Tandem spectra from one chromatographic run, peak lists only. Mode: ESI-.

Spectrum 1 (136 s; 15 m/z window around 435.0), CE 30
52.2 : 27 | 59.0 : 33 | 85.3 : 35 | 111.9 : 34 | 147.0 : 68 | 155.6 : 36 | 175.0 : 100 | 183.2 : 40 | 245.3 : 43 | 280.9 : 43 | 372.9 : 56 | 382.9 : 57 | 430.2 : 34.

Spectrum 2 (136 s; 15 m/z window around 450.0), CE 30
53.5 : 75 | 57.1 : 64 | 57.4 : 78 | 66.4 : 70 | 67.8 : 72 | 69.2 : 68 | 144.6 : 81 | 146.7 : 79 | 188.6 : 85 | 242.6 : 100 | 248.2 : 89 | 280.1 : 87 | 314.9 : 80 | 393.4 : 88.

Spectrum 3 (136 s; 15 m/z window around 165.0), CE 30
69.0 : 20 | 75.0 : 8 | 77.0 : 8 | 91.0 : 30 | 95.0 : 19 | 103.0 : 61 | 104.0 : 11 | 105.0 : 38 | 108.0 : 8 | 119.0 : 100 | 125.0 : 8 | 131.0 : 67 | 132.0 : 13 | 133.0 : 85 | 135.0 : 14 | 137.0 : 7 | 147.0 : 39 | 149.0 : 12 | 150.9 : 46 | 153.0 : 27 | 154.0 : 4 | 154.9 : 83 | 155.0 : 5 | 156.9 : 5 | 161.0 : 4 | 163.0 : 5 | 164.9 : 8 | 165.0 : 9.

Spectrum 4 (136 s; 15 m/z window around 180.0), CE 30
91.0 : 6 | 105.0 : 2 | 119.0 : 59 | 147.0 : 100 | 148.0 : 2 | 149.0 : 2 | 150.9 : 8 | 151.0 : 2 | 154.9 : 37 | 155.9 : 4 | 156.9 : 3 | 164.9 : 5 | 168.9 : 12 | 169.0 : 7 | 173.0 : 4 | 175.0 : 7 | 178.9 : 7.

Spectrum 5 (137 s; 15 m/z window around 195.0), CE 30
75.0 : 22 | 89.0 : 12 | 91.0 : 41 | 105.0 : 35 | 119.0 : 23 | 135.0 : 9 | 149.0 : 26 | 150.9 : 31 | 153.0 : 10 | 154.9 : 8 | 155.9 : 11 | 156.9 : 10 | 163.0 : 19 | 164.9 : 100 | 168.9 : 7 | 168.9 : 53 | 169.0 : 19 | 176.9 : 7 | 176.9 : 33 | 177.0 : 22 | 178.9 : 36 | 179.0 : 28 | 181.0 : 9 | 183.0 : 7 | 190.9 : 23 | 192.9 : 7 | 192.9 : 7 | 194.9 : 22.

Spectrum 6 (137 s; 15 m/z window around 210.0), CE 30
75.0 : 4 | 91.0 : 6 | 103.0 : 3 | 105.0 : 6 | 119.0 : 13 | 135.0 : 8 | 144.0 : 10 | 147.0 : 4 | 149.0 : 6 | 150.9 : 3 | 153.0 : 18 | 154.0 : 4 | 163.0 : 8 | 163.0 : 3 | 164.9 : 14 | 168.9 : 5 | 177.0 : 11 | 179.0 : 10 | 181.0 : 100 | 182.0 : 21 | 183.0 : 20 | 190.9 : 4 | 192.9 : 10 | 194.9 : 9 | 196.9 : 7 | 204.0 : 16 | 208.9 : 3 | 209.0 : 6.

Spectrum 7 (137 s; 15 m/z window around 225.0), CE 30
91.0 : 4 | 95.0 : 4 | 103.0 : 2 | 105.0 : 3 | 119.0 : 9 | 133.0 : 3 | 147.0 : 5 | 150.9 : 5 | 164.9 : 10 | 168.9 : 10 | 177.0 : 5 | 178.9 : 32 | 179.0 : 4 | 179.9 : 2 | 181.0 : 3 | 190.9 : 2 | 192.9 : 14 | 194.9 : 3 | 196.9 : 100 | 197.9 : 6 | 198.9 : 3 | 205.0 : 5 | 206.9 : 3 | 210.9 : 13 | 218.9 : 3 | 220.9 : 3 | 224.9 : 5 | 224.9 : 11.

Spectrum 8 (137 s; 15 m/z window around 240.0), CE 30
75.0 : 23 | 80.0 : 18 | 91.0 : 27 | 103.0 : 40 | 105.0 : 26 | 109.0 : 42 | 119.0 : 74 | 131.0 : 24 | 133.0 : 38 | 147.0 : 71 | 149.0 : 19 | 164.9 : 45 | 168.9 : 33 | 177.0 : 44 | 178.9 : 23 | 179.0 : 37 | 192.9 : 70 | 194.9 : 54 | 196.9 : 100 | 205.0 : 71 | 206.9 : 36 | 208.9 : 19 | 210.9 : 86 | 211.0 : 30 | 212.9 : 31 | 219.0 : 23 | 220.9 : 38 | 224.9 : 59.

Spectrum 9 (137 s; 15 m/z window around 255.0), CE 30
91.0 : 12 | 103.0 : 34 | 105.0 : 9 | 119.0 : 60 | 131.0 : 31 | 133.0 : 15 | 147.0 : 100 | 164.9 : 21 | 175.0 : 36 | 177.0 : 12 | 181.0 : 8 | 190.9 : 8 | 192.9 : 41 | 194.9 : 10 | 205.0 : 18 | 206.9 : 8 | 208.9 : 13 | 210.9 : 92 | 211.9 : 8 | 220.9 : 59 | 222.9 : 10 | 224.9 : 22 | 232.9 : 35 | 238.9 : 33 | 246.9 : 8 | 248.9 : 20 | 252.9 : 16 | 255.2 : 10.

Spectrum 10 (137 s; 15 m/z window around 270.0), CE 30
91.0 : 3 | 105.0 : 3 | 119.0 : 33 | 121.0 : 9 | 131.0 : 3 | 133.0 : 8 | 137.0 : 5 | 147.0 : 100 | 161.0 : 3 | 164.9 : 5 | 175.0 : 57 | 181.0 : 4 | 190.9 : 4 | 192.9 : 17 | 205.0 : 3 | 208.9 : 3 | 210.9 : 3 | 220.9 : 24 | 222.9 : 4 | 224.9 : 7 | 234.9 : 3 | 236.9 : 3 | 238.9 : 3 | 238.9 : 3 | 246.9 : 3 | 248.9 : 25 | 252.9 : 6 | 256.9 : 4.

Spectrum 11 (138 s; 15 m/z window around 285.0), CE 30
103.0 : 8 | 119.0 : 23 | 121.0 : 6 | 124.0 : 7 | 131.0 : 41 | 133.0 : 17 | 139.0 : 11 | 147.0 : 100 | 151.0 : 6 | 159.0 : 18 | 161.0 : 9 | 164.9 : 8 | 175.0 : 63 | 190.9 : 8 | 192.9 : 9 | 208.9 : 10 | 215.0 : 24 | 220.9 : 17 | 222.9 : 6 | 224.9 : 10 | 230.1 : 19 | 236.9 : 19 | 238.9 : 6 | 252.9 : 8 | 274.0 : 9 | 278.9 : 7 | 280.9 : 17 | 285.1 : 7.

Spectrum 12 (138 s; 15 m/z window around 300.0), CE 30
119.0 : 16 | 147.0 : 100 | 175.0 : 77 | 176.0 : 2 | 181.0 : 2 | 183.0 : 3 | 190.9 : 3 | 192.9 : 3 | 220.9 : 7 | 224.9 : 4 | 236.9 : 2 | 250.9 : 4 | 278.9 : 6 | 282.9 : 3 | 286.9 : 4 | 294.9 : 2 | 298.9 : 4 | 299.1 : 6.

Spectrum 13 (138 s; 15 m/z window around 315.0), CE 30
119.0 : 28 | 124.0 : 18 | 140.0 : 18 | 147.0 : 44 | 149.0 : 42 | 181.0 : 18 | 183.0 : 62 | 192.9 : 21 | 196.9 : 23 | 208.9 : 28 | 220.9 : 32 | 236.9 : 62 | 238.9 : 21 | 241.1 : 35 | 256.1 : 55 | 264.9 : 43 | 266.9 : 30 | 280.9 : 20 | 282.9 : 18 | 286.9 : 19 | 288.9 : 51 | 290.9 : 26 | 298.9 : 46 | 302.9 : 25 | 304.9 : 20 | 306.9 : 28 | 310.9 : 19 | 313.1 : 100.

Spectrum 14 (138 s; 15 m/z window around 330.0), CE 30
78.0 : 61 | 93.8 : 29 | 131.2 : 29 | 131.4 : 29 | 147.0 : 63 | 162.0 : 33 | 190.9 : 41 | 205.0 : 30 | 205.0 : 98 | 224.9 : 32 | 225.8 : 33 | 236.9 : 53 | 250.9 : 52 | 252.9 : 34 | 253.9 : 30 | 266.9 : 37 | 278.9 : 100 | 280.9 : 53 | 280.9 : 47 | 287.0 : 37 | 298.9 : 85 | 301.9 : 33 | 302.9 : 43 | 306.9 : 86 | 316.9 : 38 | 322.9 : 60 | 326.9 : 72 | 327.1 : 52.

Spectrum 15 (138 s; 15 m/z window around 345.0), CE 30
50.5 : 29 | 76.9 : 25 | 80.8 : 27 | 81.6 : 25 | 88.3 : 28 | 132.6 : 31 | 147.0 : 69 | 165.5 : 27 | 175.4 : 28 | 181.0 : 44 | 182.0 : 32 | 183.0 : 50 | 208.9 : 33 | 220.9 : 69 | 236.2 : 42 | 236.9 : 50 | 266.9 : 43 | 282.9 : 56 | 287.9 : 29 | 302.9 : 37 | 306.9 : 47 | 310.9 : 100 | 322.9 : 57 | 326.9 : 40 | 330.9 : 50 | 339.9 : 37 | 341.1 : 83.

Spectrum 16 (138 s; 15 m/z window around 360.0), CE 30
79.7 : 38 | 91.8 : 77 | 98.4 : 42 | 175.0 : 45 | 205.0 : 46 | 236.9 : 100 | 252.9 : 58 | 264.9 : 69 | 278.9 : 85 | 290.8 : 46 | 298.9 : 53 | 322.9 : 52 | 326.9 : 57 | 326.9 : 55 | 334.9 : 93 | 350.9 : 49 | 358.8 : 54.

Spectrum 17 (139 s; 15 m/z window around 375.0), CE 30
64.0 : 30 | 71.3 : 26 | 71.3 : 29 | 81.9 : 26 | 83.1 : 26 | 139.5 : 31 | 147.0 : 68 | 157.8 : 30 | 161.1 : 29 | 212.5 : 35 | 220.9 : 70 | 240.9 : 30 | 264.9 : 50 | 294.9 : 100 | 322.9 : 35 | 348.9 : 32 | 350.9 : 70 | 356.3 : 32.

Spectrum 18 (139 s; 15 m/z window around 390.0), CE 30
51.0 : 22 | 54.4 : 23 | 57.8 : 24 | 61.8 : 23 | 64.3 : 22 | 65.7 : 22 | 78.1 : 27 | 89.2 : 25 | 91.4 : 29 | 91.8 : 29 | 121.7 : 29 | 123.3 : 27 | 126.4 : 29 | 127.4 : 27 | 147.0 : 100 | 175.0 : 64 | 175.2 : 27 | 202.3 : 26 | 205.0 : 35 | 210.9 : 35 | 225.1 : 30 | 232.9 : 54 | 330.9 : 35 | 342.8 : 34 | 355.3 : 35 | 358.8 : 40 | 382.9 : 42 | 386.8 : 56.

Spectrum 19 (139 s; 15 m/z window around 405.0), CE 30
52.5 : 20 | 52.8 : 20 | 53.6 : 17 | 57.0 : 18 | 59.3 : 17 | 62.6 : 17 | 63.0 : 19 | 71.2 : 22 | 71.6 : 21 | 73.4 : 20 | 75.3 : 19 | 110.8 : 20 | 111.0 : 19 | 119.0 : 26 | 133.6 : 21 | 147.0 : 100 | 175.0 : 70 | 220.9 : 36 | 248.9 : 35 | 274.9 : 29 | 276.9 : 55 | 382.9 : 46 | 387.8 : 28.

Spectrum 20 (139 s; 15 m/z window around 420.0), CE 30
64.5 : 30 | 67.9 : 36 | 94.0 : 33 | 145.7 : 35 | 147.0 : 100 | 154.5 : 40 | 175.0 : 51 | 182.0 : 38 | 366.9 : 52.

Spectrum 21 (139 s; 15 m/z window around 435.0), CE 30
50.5 : 25 | 51.8 : 24 | 53.9 : 28 | 57.0 : 26 | 70.5 : 33 | 71.1 : 40 | 84.1 : 28 | 90.1 : 28 | 91.8 : 53 | 92.7 : 33 | 102.1 : 32 | 104.9 : 30 | 106.2 : 33 | 140.5 : 34 | 141.6 : 33 | 147.0 : 100 | 175.0 : 69 | 264.9 : 37 | 310.9 : 39 | 382.9 : 43 | 410.9 : 57.

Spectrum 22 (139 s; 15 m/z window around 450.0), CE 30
63.0 : 60 | 72.5 : 68 | 74.9 : 69 | 80.0 : 77 | 175.0 : 81 | 177.4 : 76 | 262.3 : 100 | 357.0 : 81 | 366.9 : 87.

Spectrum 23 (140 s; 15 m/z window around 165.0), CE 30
69.0 : 22 | 75.0 : 7 | 77.0 : 8 | 87.0 : 4 | 91.0 : 29 | 95.0 : 20 | 103.0 : 63 | 104.0 : 9 | 105.0 : 37 | 108.0 : 7 | 119.0 : 100 | 125.0 : 5 | 131.0 : 73 | 132.0 : 12 | 133.0 : 84 | 135.0 : 14 | 136.9 : 6 | 137.0 : 8 | 147.0 : 36 | 149.0 : 10 | 150.9 : 42 | 153.0 : 27 | 154.0 : 4 | 154.9 : 82 | 155.0 : 4 | 156.9 : 4 | 164.9 : 7 | 165.0 : 11.

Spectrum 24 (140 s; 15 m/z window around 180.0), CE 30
91.0 : 5 | 119.0 : 56 | 147.0 : 100 | 148.0 : 2 | 149.0 : 3 | 150.9 : 7 | 151.0 : 3 | 154.9 : 33 | 155.9 : 4 | 156.9 : 3 | 164.9 : 5 | 168.9 : 13 | 169.0 : 7 | 173.0 : 4 | 175.0 : 6 | 178.9 : 7.

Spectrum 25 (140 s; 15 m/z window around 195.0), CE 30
75.0 : 19 | 91.0 : 50 | 105.0 : 38 | 119.0 : 31 | 135.0 : 7 | 149.0 : 28 | 150.9 : 38 | 151.0 : 7 | 153.0 : 16 | 154.9 : 7 | 155.9 : 11 | 156.9 : 10 | 163.0 : 17 | 164.9 : 100 | 168.9 : 44 | 169.0 : 26 | 170.9 : 11 | 176.9 : 8 | 176.9 : 38 | 177.0 : 24 | 178.9 : 33 | 179.0 : 37 | 181.0 : 12 | 182.9 : 7 | 183.0 : 11 | 190.9 : 21 | 192.9 : 6 | 194.9 : 22.

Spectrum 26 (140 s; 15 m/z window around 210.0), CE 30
75.0 : 3 | 91.0 : 5 | 105.0 : 6 | 119.0 : 12 | 135.0 : 9 | 144.0 : 10 | 147.0 : 3 | 149.0 : 6 | 150.9 : 4 | 153.0 : 17 | 155.0 : 4 | 163.0 : 10 | 164.9 : 13 | 168.9 : 5 | 177.0 : 11 | 179.0 : 11 | 181.0 : 100 | 182.0 : 18 | 183.0 : 20 | 190.9 : 3 | 192.9 : 8 | 194.9 : 10 | 195.9 : 3 | 196.9 : 3 | 196.9 : 7 | 204.0 : 17 | 208.9 : 3 | 209.0 : 6.

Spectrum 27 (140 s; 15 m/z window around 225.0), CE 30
91.0 : 3 | 95.0 : 4 | 103.0 : 3 | 105.0 : 3 | 119.0 : 9 | 133.0 : 3 | 147.0 : 3 | 150.9 : 6 | 164.9 : 9 | 168.9 : 9 | 177.0 : 6 | 178.9 : 27 | 179.0 : 3 | 181.0 : 3 | 192.9 : 12 | 194.9 : 3 | 196.9 : 100 | 197.9 : 6 | 198.9 : 4 | 205.0 : 6 | 210.9 : 11 | 220.9 : 3 | 224.9 : 3 | 224.9 : 10.

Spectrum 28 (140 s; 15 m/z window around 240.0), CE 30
75.0 : 26 | 91.0 : 23 | 103.0 : 41 | 105.0 : 31 | 109.0 : 25 | 119.0 : 74 | 131.0 : 33 | 133.0 : 34 | 147.0 : 63 | 154.9 : 20 | 164.9 : 48 | 168.9 : 28 | 175.0 : 20 | 177.0 : 53 | 178.9 : 26 | 179.0 : 29 | 192.9 : 100 | 194.9 : 57 | 196.9 : 100 | 205.0 : 69 | 206.9 : 39 | 210.9 : 83 | 211.0 : 42 | 212.9 : 31 | 219.0 : 26 | 220.9 : 42 | 222.9 : 19 | 224.9 : 51.

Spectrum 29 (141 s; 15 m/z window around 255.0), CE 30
91.0 : 10 | 103.0 : 37 | 105.0 : 7 | 119.0 : 65 | 131.0 : 32 | 133.0 : 20 | 147.0 : 100 | 164.9 : 22 | 175.0 : 33 | 177.0 : 12 | 179.0 : 7 | 181.0 : 8 | 190.9 : 7 | 192.9 : 29 | 194.9 : 8 | 205.0 : 22 | 206.9 : 9 | 208.9 : 12 | 210.9 : 82 | 212.9 : 11 | 220.9 : 64 | 222.9 : 12 | 224.9 : 20 | 232.9 : 42 | 238.9 : 39 | 248.9 : 17 | 252.9 : 13 | 255.2 : 13.

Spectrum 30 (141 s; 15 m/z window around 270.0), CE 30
91.0 : 5 | 103.0 : 3 | 105.0 : 3 | 119.0 : 38 | 121.0 : 5 | 131.0 : 4 | 133.0 : 7 | 137.0 : 3 | 147.0 : 100 | 161.0 : 4 | 164.9 : 4 | 175.0 : 60 | 179.0 : 3 | 181.0 : 3 | 190.9 : 4 | 192.9 : 20 | 206.9 : 3 | 218.9 : 3 | 220.9 : 25 | 222.9 : 4 | 224.9 : 5 | 234.9 : 3 | 236.9 : 3 | 236.9 : 3 | 238.9 : 3 | 248.9 : 27 | 252.9 : 4 | 256.9 : 4.

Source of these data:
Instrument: Thermo Q Exactive Orbitrap
This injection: run type: standard; material: small molecule standard mixes; method: negative ion mode, C18 reversed phase; sample source: standards (STD); chromatography: Reversed phase; Thermo Hypersil GOLD aQ C18 (100 x 2.1mm,1.9um)
Title: The native small molecule interaction landscape of transcription factors and essential enzymes in E. coli
Accession: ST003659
